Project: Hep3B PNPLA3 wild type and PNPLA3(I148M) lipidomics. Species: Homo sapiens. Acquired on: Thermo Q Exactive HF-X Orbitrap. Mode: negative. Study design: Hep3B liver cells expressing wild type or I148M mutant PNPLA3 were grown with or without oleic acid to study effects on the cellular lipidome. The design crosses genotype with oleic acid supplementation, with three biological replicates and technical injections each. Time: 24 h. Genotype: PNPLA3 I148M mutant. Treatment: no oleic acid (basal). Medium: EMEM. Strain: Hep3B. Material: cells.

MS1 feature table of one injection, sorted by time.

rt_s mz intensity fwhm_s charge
1069 1367.902 5.1e4 6 -
1070 840.620 4.0e4 17 -
1070 296.893 4.0e4 20 -
1071 221.879 6.2e4 32 -
1072 878.665 1.3e5 6 1
1072 339.200 1.0e5 266 -
1072 1368.905 4.3e4 13 -
1073 854.664 3.3e5 6 1
1073 248.973 2.1e5 16 -
1073 204.940 1.6e5 42 -
1073 214.378 9.6e4 9 -
1073 694.978 9.2e4 6 -
1073 792.618 6.5e4 6 -
1073 203.941 5.1e4 29 -
1074 747.634 3.2e5 3 1
1074 1344.271 1.7e5 4 1
1074 780.673 1.5e5 5 1
1074 446.906 1.1e5 23 -
1074 1334.244 9.7e4 3 1
1074 728.558 5.8e4 6 -
1074 1007.898 5.4e4 11 -
1074 302.834 5.0e4 7 -
1074 297.244 5.0e4 10 -
1074 694.306 1.4e5 4 -
1074 214.373 1.3e5 4 -
1074 700.000 1.2e5 4 -
1074 689.333 1.2e5 3 -
1074 852.650 1.2e5 6 1
1074 902.686 8.1e4 10 -
1074 941.697 7.7e4 21 -
1074 536.884 4.8e4 21 -
1074 488.894 3.9e4 10 -
1075 588.898 6.4e4 74 -
1075 215.129 4.1e4 9 -
1076 952.708 3.4e5 6 1
1076 720.652 1.6e5 5 -
1076 202.939 8.5e4 87 -
1076 839.720 7.0e4 3 -
1076 685.506 6.4e4 67 -
1077 904.678 6.9e4 5 -
1077 206.942 6.1e4 47 -
1078 682.637 5.9e4 4 -
1078 845.600 4.4e4 19 -
1079 902.664 8.9e4 5 1
1080 722.664 1.1e5 10 1
1080 790.653 7.0e4 10 1
1083 802.634 4.6e4 4 1
1084 1317.885 5.7e4 9 1
1084 1443.933 5.2e4 13 -
1084 896.636 1.9e5 6 1
1084 964.624 7.1e4 7 1
1085 788.639 3.2e5 6 1
1085 1079.859 7.5e4 24 -
1085 710.623 5.2e4 4 -
1086 776.639 1.7e5 6 -
1086 734.668 1.1e5 6 1
1086 802.656 8.2e4 5 1
1086 1107.889 4.2e4 6 -
1087 1343.902 3.4e5 10 1
1087 708.652 2.4e5 6 -
1087 811.582 6.1e4 66 -
1087 1039.903 5.4e4 6 1
1087 1014.791 4.5e4 7 1
1088 843.593 1.7e5 68 -
1088 1365.884 6.4e4 7 1
1088 656.886 4.2e4 20 -
1088 248.890 4.0e4 38 -
1089 763.604 9.4e4 98 -
1089 1394.920 7.7e4 23 -
1090 524.513 8.9e4 105 -
1090 1469.948 5.2e4 12 1
1091 764.640 2.9e5 6 1
1091 666.641 7.1e4 6 -
1091 686.623 5.4e4 6 -
1091 734.629 4.2e4 5 -
1092 1391.899 1.8e5 8 1
1092 878.665 1.7e5 6 1
1092 230.931 8.5e4 151 -
1092 886.739 5.5e4 4 -
1092 1459.887 5.1e4 11 1
1093 523.510 2.2e5 140 -
1093 248.972 1.8e5 14 -
1093 684.456 6.9e4 7 2
1093 816.649 4.5e4 10 1
1095 720.591 5.0e4 27 -
1095 902.685 4.0e4 16 -
1096 738.662 4.8e4 8 -
1097 748.618 4.6e4 30 -
1098 736.585 1.1e5 133 -
1098 1485.902 7.8e4 9 1
1098 697.464 7.7e4 9 2
1099 1417.915 2.0e5 9 1
1099 1553.889 4.3e4 9 -
1099 662.647 6.4e4 6 -
1099 854.665 6.2e4 7 1
1099 692.657 5.8e4 7 -
1099 898.736 5.8e4 4 -
1100 248.972 1.9e5 4 -
1100 698.623 1.1e5 7 1
1100 822.630 8.2e4 8 1
1102 696.652 2.3e5 5 1
1102 1445.946 2.1e5 14 1
1103 764.640 9.9e4 5 1
1103 715.613 7.4e4 105 -
1104 889.730 1.0e5 25 -
1104 955.710 8.9e4 15 1
1104 1357.917 7.1e4 10 1
1105 942.718 1.5e5 22 1
1105 706.672 1.1e5 5 1
1105 710.472 7.1e4 8 2
1105 214.375 5.7e4 19 -
1105 1511.919 4.7e4 9 -
1106 1013.780 9.4e4 8 1
1107 1443.930 1.6e5 10 1
1107 1472.967 1.0e5 18 -
1108 888.726 3.3e5 20 -
1108 1039.796 1.7e5 9 1
1108 849.678 5.4e4 23 -
1108 1512.921 4.6e4 11 1
1108 248.972 1.7e5 8 -
1108 1383.934 1.6e5 8 1
1108 842.665 8.6e4 7 1
1108 713.620 7.4e4 40 -
1108 880.681 4.1e4 7 1
1110 748.683 1.1e5 5 1
1110 816.670 4.7e4 5 1
1110 818.725 4.4e4 5 -
1111 820.740 6.4e4 5 1
1111 874.691 5.9e4 22 1
1111 248.945 5.8e4 40 -
1111 249.034 5.0e4 25 -
1112 520.910 2.1e5 60 1
1112 1471.963 1.2e5 21 -
1112 1469.946 7.7e4 10 1
1113 248.972 1.6e5 5 -
1115 916.702 2.5e5 38 1
1115 1409.950 1.4e5 9 1
1115 848.675 9.0e4 27 -
1116 1345.918 2.2e5 11 1
1116 748.646 1.9e5 5 1
1116 248.972 1.6e5 4 -
1116 1529.889 5.0e4 8 1
1117 1393.914 2.1e5 10 1
1117 685.464 7.5e4 8 -
1117 1411.958 6.5e4 9 1
1119 757.647 4.0e4 83 -
1120 712.638 2.6e5 5 1
1120 890.687 2.3e5 24 1
1120 676.661 1.4e5 5 1
1120 739.658 1.4e5 5 1
1120 836.644 1.2e5 5 1
1120 1497.977 6.5e4 9 1
1120 1461.901 5.4e4 12 1
1121 537.525 2.5e5 127 1
1121 1435.968 8.3e4 6 1
1122 839.619 9.7e4 85 1
1122 1555.904 8.3e4 8 1
1122 985.797 5.1e4 7 1
1122 795.636 4.8e4 30 -
1122 595.568 4.5e4 101 -
1123 698.471 1.4e5 9 2
1123 1487.918 1.3e5 10 1
1123 297.162 4.3e4 28 -
1124 1482.908 5.0e4 10 -
1124 1623.893 4.3e4 7 1
1125 1011.812 7.6e4 21 1
1125 706.672 5.4e4 4 -
1125 248.886 4.2e4 23 -
1125 741.569 4.6e4 60 -
1126 747.617 2.1e5 137 -
1126 473.283 1.4e5 24 -
1126 966.717 4.8e4 18 -
1126 832.607 4.0e4 5 -
1127 1582.924 6.8e4 9 -
1128 859.588 3.1e5 71 -
1128 762.601 1.7e5 99 -
1128 711.480 1.6e5 7 2
1128 1495.960 6.0e4 9 1
1128 820.741 4.6e4 10 1
1129 1473.978 2.5e5 14 1
1129 1513.933 1.3e5 9 1
1129 808.741 5.1e4 4 -
1129 482.336 4.0e4 60 -
1130 834.756 8.7e4 4 1
1130 1581.921 6.7e4 9 -
1130 738.583 4.6e4 102 -
1130 1649.908 4.2e4 11 1
1130 1359.933 4.0e4 9 1
1131 773.642 4.6e4 22 -
1131 1507.915 3.9e4 8 1
1132 735.582 2.1e5 104 -
1132 1385.949 1.9e5 11 1
1132 856.681 1.6e5 8 1
1132 860.591 2.0e5 88 1
1132 1499.989 3.9e4 16 -
1133 1539.949 5.6e4 9 1
1135 1471.961 1.9e5 11 1
1135 724.683 1.1e5 6 1
1135 724.488 7.5e4 6 2
1136 792.671 4.5e4 4 -
1137 1433.944 5.6e4 10 1
1138 1411.965 2.9e5 11 1
1138 248.891 4.3e4 12 -
1140 967.846 4.1e4 5 1
1140 629.443 5.4e4 55 1
1142 736.683 9.7e4 5 1
1143 1437.983 1.7e5 10 1
1143 1347.932 8.8e4 11 1
1143 1395.931 8.7e4 12 1
1144 520.910 2.7e5 13 1
1144 748.619 4.4e4 42 -
1145 248.972 2.1e5 33 -
1145 551.541 2.0e5 99 1
1145 229.905 9.6e4 63 -
1145 385.939 6.4e4 17 -
1145 1557.920 5.9e4 10 1
1146 1421.946 3.3e5 12 1
1146 1489.934 1.2e5 13 1
1146 846.756 1.1e5 9 1
1146 699.479 9.2e4 11 2
1146 248.945 7.8e4 23 -
1146 248.948 7.0e4 7 -
1146 214.377 6.4e4 30 -
1147 820.740 1.1e5 5 1
1147 822.756 1.7e5 5 1
1147 1403.976 6.2e4 11 -
1147 300.920 5.0e4 19 -
1147 625.577 4.6e4 11 -
1147 570.517 4.3e4 25 -
1148 848.771 3.1e5 5 1
1148 500.439 1.2e5 70 -
1148 227.092 6.1e4 100 -
1148 511.473 6.0e4 19 -
1148 1499.987 4.8e4 14 -
1149 565.557 2.6e5 93 1
1149 1515.949 1.9e5 9 1
1149 541.484 1.0e5 41 -
1149 744.598 5.3e4 88 -
1149 221.154 4.9e4 92 -
1149 623.599 4.8e4 17 -
1149 1463.924 4.5e4 14 1
1149 369.337 4.0e4 38 -
1149 229.937 4.0e4 25 -
1150 555.499 3.7e5 76 -
1150 299.919 3.2e5 98 -
1150 583.530 2.9e5 95 -
1150 293.176 2.9e5 174 1
1150 1583.935 1.0e5 10 1
1150 236.105 6.7e4 45 -
1150 727.648 5.5e4 107 -
1150 1509.931 4.5e4 10 1
1150 1720.913 4.3e4 6 -
1151 611.562 2.0e5 74 -
1151 712.487 1.9e5 10 2
1151 580.576 8.0e4 61 -
1151 213.910 5.9e4 19 -
1151 290.866 4.4e4 13 -
1152 597.546 6.0e4 75 -
1152 1651.920 5.2e4 12 1
1152 1498.980 4.9e4 9 -
1153 1475.991 2.6e5 13 1
1153 542.486 5.4e4 20 -
1153 795.635 4.0e4 10 -
1154 556.502 1.6e5 72 -
1154 481.332 1.0e5 65 -
1154 725.997 9.2e4 11 2
1154 1609.951 5.5e4 8 -
1155 499.436 3.1e5 74 -
1155 528.470 1.7e5 72 -
1155 1473.977 3.4e5 10 1
1155 1541.963 1.1e5 11 1
1155 612.564 8.6e4 70 1
1155 713.620 8.5e4 64 -
1155 457.388 7.5e4 72 -
1155 587.472 4.4e4 32 -
1156 1387.964 6.9e4 12 1
1156 582.531 5.9e4 49 -
1156 1678.943 4.1e4 6 -
1157 248.972 1.8e5 8 -
1157 725.495 1.1e5 10 -
1157 708.689 8.8e4 5 1
1157 862.686 7.8e4 7 1
1157 1610.954 6.0e4 9 -
1157 214.375 5.5e4 13 -
1158 1294.125 5.2e4 5 1
1158 1543.972 5.1e4 12 -
1160 1413.980 2.2e5 12 1
1162 1478.010 1.5e5 12 1
1162 313.239 4.4e4 9 -
1163 750.699 8.5e4 5 1
1163 248.977 4.9e4 4 -
1163 1461.978 3.9e4 9 1
1164 1439.996 2.1e5 10 1
1165 504.937 7.9e4 9 -
1165 521.914 7.3e4 9 -
1165 848.772 5.5e4 6 1
1166 822.756 7.3e4 5 1
1167 239.129 4.7e4 20 -
1170 1375.964 2.7e5 12 1
1170 579.572 1.8e5 101 -
1170 1592.375 6.1e4 5 1
1170 1349.948 5.5e4 17 1
1170 1466.016 5.1e4 9 1
1171 1013.827 8.2e4 22 1
1171 1063.864 4.6e4 4 -
1172 995.876 2.2e5 5 1
1172 1491.949 6.1e4 12 1
1173 737.581 8.7e4 106 -
1173 726.503 6.8e4 13 -
1174 1586.956 4.9e4 10 -
1174 226.911 4.5e4 72 -
1175 1475.992 2.0e5 11 -
1175 1518.969 7.7e4 10 1
1175 713.495 6.1e4 19 2
1175 1294.127 5.8e4 4 1
1177 1450.981 1.9e5 15 -
1177 569.515 7.5e4 39 -
1177 1543.979 6.2e4 12 1
1177 727.004 6.1e4 11 2
1178 1476.997 1.8e5 11 -
1178 1585.951 5.0e4 11 -
1178 514.454 4.4e4 70 -
1179 248.972 3.6e5 22 -
1179 1517.964 7.7e4 17 -
1179 506.982 5.2e4 42 -
1179 944.733 9.0e4 23 1
1179 436.877 4.0e4 16 -
1180 204.970 1.9e5 13 -
1180 430.928 6.7e4 13 -
1181 249.030 1.6e5 8 -
1181 238.932 1.4e5 35 -
1181 847.703 5.5e4 3 -
1181 439.888 4.5e4 16 -
1181 280.967 4.2e4 12 -
1182 378.918 3.6e5 12 1
1182 848.772 2.6e5 4 1
1182 248.889 2.2e5 6 -
1182 332.922 1.4e5 11 -
1182 1480.020 8.1e4 19 1
1182 356.144 4.3e4 27 -
1182 330.993 4.3e4 14 -
1182 874.788 4.1e4 8 -
1182 229.144 4.0e4 67 -
1183 286.027 1.9e5 35 -
1183 362.941 1.5e5 12 -
1183 1415.994 7.3e4 13 1
1183 394.892 7.1e4 9 -
1183 373.050 5.2e4 11 -
1183 396.968 4.5e4 14 -
1183 300.902 4.2e4 27 -
1184 446.906 2.1e5 14 -
1184 1442.009 9.1e4 11 1
1184 304.914 8.0e4 27 -
1184 317.951 6.8e4 10 -
1184 440.889 5.4e4 10 -
1184 266.932 5.2e4 8 -
1184 372.902 4.5e4 14 -
1184 1007.897 4.2e4 18 -
1184 396.891 4.2e4 14 -
1185 348.954 1.4e5 15 -
1185 402.985 1.3e5 35 -
1185 468.897 9.6e4 30 -
1185 1389.980 5.6e4 11 1
1185 525.471 5.0e4 48 -
1185 240.928 4.7e4 14 -
1186 202.928 3.2e5 41 -
1186 918.718 1.1e5 20 1
1186 464.955 4.6e4 33 -
1186 443.062 3.9e4 8 -
1186 248.989 6.4e4 12 -
1186 387.103 4.7e4 11 -
1187 248.887 1.8e5 14 -
1187 442.894 8.0e4 28 -
1187 510.881 6.5e4 14 -
1187 333.938 6.5e4 16 -
1187 498.153 5.5e4 19 -
1187 265.951 4.5e4 13 -
1187 469.913 4.2e4 26 -
1187 462.880 4.1e4 12 -
1188 430.069 8.7e4 58 -
1188 288.140 6.3e4 34 -
1188 367.961 5.2e4 25 -
1188 624.868 5.2e4 23 -
1188 578.869 4.8e4 14 -
1188 504.866 4.3e4 12 -
1188 572.925 4.2e4 12 -
1189 296.893 9.2e4 37 -
1189 436.949 7.8e4 33 -
1189 239.129 4.3e4 15 -
1190 1294.128 1.0e5 5 1
1190 556.880 5.5e4 21 -
1192 798.606 6.0e4 14 -
1192 637.590 4.8e4 16 -
1193 587.472 4.1e4 20 -
1194 249.037 8.9e4 9 -
1194 794.633 4.9e4 21 -
1194 1457.030 1.6e5 14 -
1194 859.588 1.1e5 12 1
1194 843.593 4.3e4 7 -
1194 839.619 3.9e4 6 -
